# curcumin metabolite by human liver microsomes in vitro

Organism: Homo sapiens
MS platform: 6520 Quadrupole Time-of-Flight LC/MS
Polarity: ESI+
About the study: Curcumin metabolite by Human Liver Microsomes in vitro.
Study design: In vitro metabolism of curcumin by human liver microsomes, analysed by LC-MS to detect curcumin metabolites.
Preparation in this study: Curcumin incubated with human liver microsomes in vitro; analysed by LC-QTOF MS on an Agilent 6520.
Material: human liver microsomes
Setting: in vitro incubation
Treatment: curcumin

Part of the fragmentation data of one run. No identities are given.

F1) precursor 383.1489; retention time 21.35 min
strong (>30%): 344.6911 269.0705 254.0870 196.9849 111.1117 104.1060 86.1011 84.0850 58.0743 57.0722

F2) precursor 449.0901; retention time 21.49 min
strong (>30%): 300.1786 167.1428 157.0454 146.1112 131.0656 121.0957 104.1048 85.0293 58.0424 57.0669

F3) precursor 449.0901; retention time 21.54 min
strong (>30%): 360.9958 357.1794 285.2642 269.1397 267.9969 184.0736 115.0701 109.1143 85.0271 60.0826

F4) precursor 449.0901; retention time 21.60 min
strong (>30%): 402.3325 392.2153 378.1051 327.2466 299.1751 230.9475 164.1449 104.1075 85.0290 83.0797

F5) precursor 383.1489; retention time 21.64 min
strong (>30%): 279.8952 142.9671 137.0667 135.1041 135.0742 110.1044 104.1049 97.0306 81.0648 71.0834

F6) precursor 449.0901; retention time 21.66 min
strong (>30%): 158.0464 85.0286 59.0470
medium (5-30%): 415.0121 291.1546 266.1198 205.1235 133.0806 131.0798 104.1010

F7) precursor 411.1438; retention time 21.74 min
strong (>30%): 343.1903
medium (5-30%): 394.2005 311.1706 303.2127 278.0977 259.1360 231.9332 181.0816 109.0593 86.0966

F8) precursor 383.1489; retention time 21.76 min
strong (>30%): 312.0533 305.0556 273.0897 251.0284 123.0760 71.0842 57.0690
medium (5-30%): 325.1003 267.1237 109.0944

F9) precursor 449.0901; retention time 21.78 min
strong (>30%): 342.1899 318.8804 263.1223 123.0772 123.0392 121.1016 95.0867 93.0665 87.0395 85.0293

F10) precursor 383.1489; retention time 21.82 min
strong (>30%): 365.1816 303.2582 292.8877 205.0046 175.9584 149.0312 129.0878 129.0137 97.1043 59.0483

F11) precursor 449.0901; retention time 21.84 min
strong (>30%): 431.3452 379.2709 364.0847 333.2000 185.0743 179.1728 109.1056 85.0257 83.0817 71.0837

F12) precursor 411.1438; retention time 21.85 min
strong (>30%): 344.1894 343.1923
medium (5-30%): 344.2410 197.0806 184.0730 173.0355 163.0072 109.0946 104.1042 86.0919

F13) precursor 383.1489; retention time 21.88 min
strong (>30%): 194.1004 191.0937 125.0660 123.0895 110.0669 109.1001 107.0858 104.1081 97.0637 59.0471

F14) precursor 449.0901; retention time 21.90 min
strong (>30%): 429.7580 397.9547 320.8390 274.1086 138.0896 137.0498 89.0547 85.0317 80.9468 71.0801

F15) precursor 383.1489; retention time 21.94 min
strong (>30%): 348.0983 339.1382 327.1390 263.0715 196.9644 167.0350 121.1013 104.1083 80.0244 72.0791

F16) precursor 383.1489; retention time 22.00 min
strong (>30%): 365.1567 324.3162 254.8626 142.0863 130.1566 109.0978 104.1056 97.0633 85.0631 59.0530

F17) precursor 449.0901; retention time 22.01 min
strong (>30%): 404.3445 372.8048 341.2970 220.1880 206.9512 184.0717 150.0313 144.1017 109.0993 57.0693

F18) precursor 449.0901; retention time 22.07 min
strong (>30%): 431.1750 389.3356 342.0105 320.9426 315.1244 281.1097 235.0878 133.0836 104.1024 90.0955

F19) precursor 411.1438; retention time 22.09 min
strong (>30%): 343.1934
medium (5-30%): 383.6779 352.8188 345.2023 344.1980 239.0871 195.0398 180.1394 91.0528 86.0975

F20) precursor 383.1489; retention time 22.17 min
strong (>30%): 237.1353 183.0697 171.0164 135.0906 130.1579 125.0943 84.9591 83.0871 71.0840 59.0557

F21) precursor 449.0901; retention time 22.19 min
strong (>30%): 431.3376 409.1575 403.2707 371.8770 350.8517 263.1052 136.9332 135.1125 125.0989 55.0545

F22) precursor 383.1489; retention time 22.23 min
strong (>30%): 321.1731 224.8978 168.9215 165.1518 157.0624 121.0620 109.0961 61.0537 59.0571 57.0300

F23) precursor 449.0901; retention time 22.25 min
strong (>30%): 413.1602 377.3383 371.9629 371.8812 343.0230 341.3026 330.8406 319.2349 216.9355 191.1862

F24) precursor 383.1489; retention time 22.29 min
strong (>30%): 326.0116 309.2441 297.0042 259.0274 245.0813 222.1635 191.1731 165.0803 133.9060 69.0656

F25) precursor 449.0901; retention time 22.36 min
strong (>30%): 365.3425 365.1510 333.0706 311.1623 266.8971 240.0984 223.0957 212.9084 109.1023 87.0953

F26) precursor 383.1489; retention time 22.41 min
strong (>30%): 327.1374 323.1455 264.1918 168.0132 143.0809 123.1122 120.0900 95.0813 94.0591 57.0691

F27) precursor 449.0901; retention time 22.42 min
strong (>30%): 449.0856 413.1814 346.8538 343.0056 303.0357 246.9765 189.0515 182.8738 113.0564 86.0952

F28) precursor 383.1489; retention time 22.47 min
strong (>30%): 347.2496 281.1483 109.1006 101.0621 95.0843 57.0682
medium (5-30%): 344.2265 249.0274 121.0624 107.0890

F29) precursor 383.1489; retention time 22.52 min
strong (>30%): 250.8434 204.9100 197.0762 175.1094 173.1299 149.1310 147.9741 117.0889 97.0615 59.0455

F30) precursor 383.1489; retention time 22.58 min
strong (>30%): 327.1400 319.0921 294.1993 278.8991 184.0740 121.0961 102.0866 99.0782 81.0697 59.0449

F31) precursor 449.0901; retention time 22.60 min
strong (>30%): 407.1912 337.8361 311.1598 300.8141 276.0862 236.9926 235.0781 224.9025 125.0570 85.0960

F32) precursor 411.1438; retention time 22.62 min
strong (>30%): 344.1935 343.1962 86.0983
medium (5-30%): 322.0977 287.2638 283.1147 255.1464 222.0146 155.0939 59.0571

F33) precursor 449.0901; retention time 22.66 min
strong (>30%): 341.3029 330.8476 330.1102 279.8010 235.0625 172.9604 161.0930 117.9568 96.0433 90.0886

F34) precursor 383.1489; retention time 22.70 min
strong (>30%): 324.3330 271.1991 247.1261 153.0892 153.0494 101.0606 99.0387 97.1027 95.0822 59.0519

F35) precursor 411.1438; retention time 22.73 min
strong (>30%): 343.1928
medium (5-30%): 349.2752 344.1922 309.0776 307.1465 281.1342 257.1620 246.0999 104.1049 86.0949

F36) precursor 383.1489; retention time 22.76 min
strong (>30%): 365.2967 289.8372 250.8313 225.1361 175.1294 175.0145 135.1093 111.0813 95.0843 59.0567

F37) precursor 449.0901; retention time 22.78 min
strong (>30%): 431.3383 374.8186 327.8367 266.0455 238.9846 214.9103 140.9616 137.0940 87.0409 85.0338

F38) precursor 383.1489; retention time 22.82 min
strong (>30%): 321.1438 291.0783 253.9882 213.0103 140.0712 122.1011 109.1005 103.1243 81.0686 59.0586

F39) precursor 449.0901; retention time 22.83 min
strong (>30%): 406.2247 389.8011 371.2053 320.7826 310.1643 291.1839 270.0459 143.0618 89.0525 83.0448

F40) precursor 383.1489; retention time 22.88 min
strong (>30%): 365.3089 327.2012 311.1725 151.1496 125.0943 109.1021 69.0693 66.0080 59.0513 57.0303

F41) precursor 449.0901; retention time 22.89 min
strong (>30%): 341.2971 320.1867 319.1963 317.3339 164.9636 127.1086 86.0898 83.0815 59.0723 59.0475

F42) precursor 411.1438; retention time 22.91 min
strong (>30%): 343.1956
medium (5-30%): 344.1884 311.1826 287.8412 279.0190 255.1650 166.0598 147.0446 89.0578 69.0672

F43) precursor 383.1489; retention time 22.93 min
strong (>30%): 364.3370 267.1170 256.1128 211.0597 136.9270 135.0498 123.1115 113.0623 109.1062 97.0644

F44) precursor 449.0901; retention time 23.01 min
strong (>30%): 341.3389 341.2990 338.8421 332.8326 305.8458 291.0002 199.0886 149.0887 73.0469 69.0679

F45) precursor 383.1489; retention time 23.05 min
strong (>30%): 324.3222 312.8780 296.6743 220.8804 140.0707 130.1553 121.0971 75.0611 59.0533 57.0332

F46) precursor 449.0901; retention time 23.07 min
strong (>30%): 429.1405 348.3467 341.2956 283.0209 233.1164 195.1317 167.0534 137.1346 135.0861 76.0721

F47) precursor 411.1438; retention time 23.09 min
strong (>30%): 343.1878
medium (5-30%): 344.2130 311.1579 309.0882 293.1718 123.1184 86.1093 86.0932 85.0305 72.0532

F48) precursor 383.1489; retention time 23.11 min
strong (>30%): 279.8576 169.9908 163.1499 157.1301 139.0373 113.0599 111.0783 109.1014 97.0963 57.0344

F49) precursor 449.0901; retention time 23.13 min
strong (>30%): 413.7142 360.3014 345.0790 344.0077 336.1335 309.1494 291.2273 290.8737 125.1354 122.0644

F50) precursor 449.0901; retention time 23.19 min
strong (>30%): 377.2120 292.0670 247.0692 205.1038 199.8936 191.9521 184.0737 155.0018 124.0820 106.0464

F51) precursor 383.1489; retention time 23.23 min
strong (>30%): 327.1376 324.1894 267.1154 228.9493 209.1490 185.0278 180.9187 159.1152 111.1143 81.0670

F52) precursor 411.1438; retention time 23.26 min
strong (>30%): 344.1968 343.1952 86.0975
medium (5-30%): 311.1659 295.1963 293.0490 261.1459 164.0678 85.0298 71.0809

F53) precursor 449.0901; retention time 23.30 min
strong (>30%): 431.3404 403.2715 288.8979 286.8883 284.0499 234.9033 200.0418 146.0937 101.0603 87.1030

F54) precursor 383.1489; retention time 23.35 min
strong (>30%): 304.8756 230.9004 207.0895 163.1493 135.1098 123.0781 96.0420 81.0677 71.0812 71.0516

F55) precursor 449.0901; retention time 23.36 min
strong (>30%): 431.3495 431.2053 377.1888 373.1839 345.0071 327.7921 317.8012 295.8504 273.8528 57.0690

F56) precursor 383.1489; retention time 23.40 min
strong (>30%): 367.3338 365.0751 281.1299 211.0893 191.1801 164.0841 159.0255 134.9849 101.9902 69.0718

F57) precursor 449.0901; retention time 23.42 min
strong (>30%): 397.1376 385.1819 373.9313 364.1765 302.8341 302.8031 289.8163 267.9291 200.2268 143.0752

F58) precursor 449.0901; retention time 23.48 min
strong (>30%): 383.2251 373.8942 370.0177 309.1620 305.1993 177.1212 137.0180 133.0995 82.9421 74.0951

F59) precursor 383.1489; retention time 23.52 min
strong (>30%): 299.8644 276.2099 261.1097 123.0789 59.0508
medium (5-30%): 348.2968 347.2607 324.8286 281.0947 243.0770

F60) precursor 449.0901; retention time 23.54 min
strong (>30%): 391.0825 295.0775 230.8887 184.0655 140.0426 138.0825 87.0426 85.0925 71.0857 58.0389
